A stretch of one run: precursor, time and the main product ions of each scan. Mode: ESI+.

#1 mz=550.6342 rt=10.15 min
strong (>30%): 550.6299
medium (5-30%): 298.3480
weak (<5%): 82.9437 90.9726 107.0871 124.9659 140.0277 140.0706 176.9971 186.1146 203.0663 218.9233 226.9421 228.2048 228.9584 236.2299 263.9604 276.9415 277.1060 345.2152 400.3762 480.0290 481.2105 505.0258 547.2556 547.3013 548.1631 548.6226

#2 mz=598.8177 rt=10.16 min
strong (>30%): 226.9514
medium (5-30%): 90.9753 122.9837 158.9646 194.1210 204.9033 226.9156 227.9516 258.9601 262.0022 266.9796 284.8066 294.9362 298.9748 306.0091 312.3164 336.9325 362.9224 365.2321 430.9050 464.9877 471.1797 486.7837 528.4238 596.4438
weak (<5%): 184.9809 340.3542 364.9362

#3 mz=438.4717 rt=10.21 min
strong (>30%): 438.4655
medium (5-30%): 80.9485 87.9755 170.0320 185.8907 205.0238 215.0044 222.0924 321.8847 325.1104 368.3898 369.0066 398.9845 436.4979
weak (<5%): 164.0032 168.0806 189.0242 194.1913 216.9235 223.0909 233.0248 258.9985 263.9336 270.9836 277.1328 306.9348 368.9765 436.3477

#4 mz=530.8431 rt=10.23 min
strong (>30%): 158.9644 226.9515
medium (5-30%): 90.9765 227.9586 294.9435 362.9217
weak (<5%): 159.9632 189.0530 226.8648 228.9988 240.1314 244.9801 257.0602 268.9555 291.0871 296.8660 314.0380 325.0515 326.9424 371.2658 388.3401 396.2057 409.8287 430.9148 464.9743 465.2794 486.9238 527.4001

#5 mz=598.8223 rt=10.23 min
strong (>30%): 226.9505
medium (5-30%): 90.9775 135.0122 158.9665 227.9540 235.9629 247.9553 294.9390 304.9837 326.8796 362.9208 430.9191 460.8895 504.9246 542.3922 560.9796 561.0386 596.5981
weak (<5%): 124.0864 143.8345 200.9532 261.0660 291.8186 327.1565 394.8986 531.3127 595.3856 597.2783

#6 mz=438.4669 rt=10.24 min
strong (>30%): 438.4705
medium (5-30%): 122.9837 237.1097 304.9841 369.0027
weak (<5%): 80.9460 113.0894 115.0761 116.0730 147.1187 158.1508 173.0583 177.0818 177.1624 185.1067 216.9026 216.9303 226.9486 233.0216 234.9960 257.0838 269.0000 295.1578 300.9684 333.1749 396.9906 403.1141 436.3002

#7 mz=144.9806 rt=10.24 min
strong (>30%): 121.9655
medium (5-30%): 131.9605 144.9807
weak (<5%): 123.9645

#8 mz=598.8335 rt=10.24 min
strong (>30%): 158.9666 226.9531 362.9333 430.9225
medium (5-30%): 90.9742 158.9208 200.9479 227.9605 252.1269 258.8866 260.9553 294.9380 336.9221 337.1070 338.1147 345.2052 394.8806 397.1568 429.1822 431.8592 431.8831 459.8687 460.1828 460.9777 537.1777 596.3898 596.6068 596.8939

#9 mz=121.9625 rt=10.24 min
strong (>30%): 121.9658
medium (5-30%): 121.0880 122.0714 122.0941

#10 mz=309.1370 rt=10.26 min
strong (>30%): 107.9641 140.9709 172.8400 172.9743 174.9986 177.0519 200.0662 237.0882 238.9458 241.9633 242.9517 264.0136 269.1702 307.1500

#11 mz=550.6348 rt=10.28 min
strong (>30%): 550.6279
medium (5-30%): 226.9482 298.3487
weak (<5%): 90.9753 158.9600 159.9720 261.1695 279.2142 296.3258 299.3535 326.3914 344.9726 376.1959 380.9720 383.1475 412.9646 415.1118 441.9486 463.9785 474.4546 480.2113 500.9804 502.9068 503.9776 531.4643 537.4137 548.4966 548.5886

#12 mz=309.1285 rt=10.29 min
strong (>30%): 309.1306
medium (5-30%): 90.9780 139.9764 172.9762 224.9515 234.9087 242.8508
weak (<5%): 106.9489 175.0386 242.9353 251.0292

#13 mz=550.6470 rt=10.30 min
strong (>30%): 298.3449 299.3468
medium (5-30%): 90.9752 117.0912 147.0445 158.9654 168.0769 175.9462 226.9510 238.9480 243.9402 296.2632 296.9644 300.3591 330.2082 335.3253 345.2379 347.0193 347.9580 348.9718 353.0521 422.9630 468.9720 483.2281 501.4181 502.9732 518.3153 546.2295

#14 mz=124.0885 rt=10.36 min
strong (>30%): 124.0873
weak (<5%): 81.9441 83.0598 107.0616

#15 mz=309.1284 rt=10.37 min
strong (>30%): 309.1296
medium (5-30%): 90.9780 151.1094 172.9781 204.0592 221.1553 226.9882 307.1942
weak (<5%): 123.0398 242.9255 243.9452

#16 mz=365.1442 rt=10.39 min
strong (>30%): 90.9768 158.9630 226.9514 365.1400
medium (5-30%): 91.9794 178.1417 184.8910 207.1333 227.9584 228.9607 277.1706 305.1577 324.0275 363.1950 363.2550

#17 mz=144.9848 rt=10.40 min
strong (>30%): 121.9660
medium (5-30%): 123.9652 131.9621 144.9819
weak (<5%): 122.9675

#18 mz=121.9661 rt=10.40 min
strong (>30%): 121.9656
weak (<5%): 80.9395

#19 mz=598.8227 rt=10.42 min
strong (>30%): 226.9532 362.9247
medium (5-30%): 89.0590 90.9767 132.9851 158.9685 162.1170 176.9744 190.0406 200.9281 235.9581 235.9804 294.9422 301.2981 302.8238 317.2339 326.9452 364.9380 416.9120 430.9214 461.9280 462.9209 554.9806 595.3991 596.5291 596.6112 596.8734 596.9839

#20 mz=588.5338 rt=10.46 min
strong (>30%): 80.9479 90.9811 133.0107 226.9512 246.0767 252.8748 304.9844 323.0810 484.6579 585.5251
medium (5-30%): 162.9973 171.0480 216.9164 250.9734 256.9593 270.9733 273.0267 312.9907 368.9300 382.9977 384.9764 386.9780 388.8613 418.2239 432.9628 439.9367 452.9537 586.5801

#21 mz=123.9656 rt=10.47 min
strong (>30%): 83.0598 123.9661
medium (5-30%): 82.0670 107.0592

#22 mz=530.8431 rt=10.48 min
strong (>30%): 226.9520
medium (5-30%): 90.9760 158.9643 225.0826
weak (<5%): 148.9560 159.0038 172.9723 190.0340 190.9269 197.9796 226.8132 258.9128 258.9568 294.1709 325.0317 362.8668 362.9257 392.2251 392.9358 395.0494 395.1683 396.9833 461.1535 465.0104 505.3297 510.4861 528.5603 529.0383

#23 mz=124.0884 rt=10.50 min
strong (>30%): 124.0868
weak (<5%): 83.0593 84.0626 95.0613 107.0604

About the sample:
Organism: Homo sapiens
MS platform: impact
Study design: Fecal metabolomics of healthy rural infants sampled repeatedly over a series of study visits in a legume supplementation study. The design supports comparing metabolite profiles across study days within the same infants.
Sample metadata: time: day 0; extract: ethanol-water (9:1); method: C18 reverse phase, ESI positive, Maxis Impact HD; material: feces; clinical group: healthy
Title: Malawi Legume Study
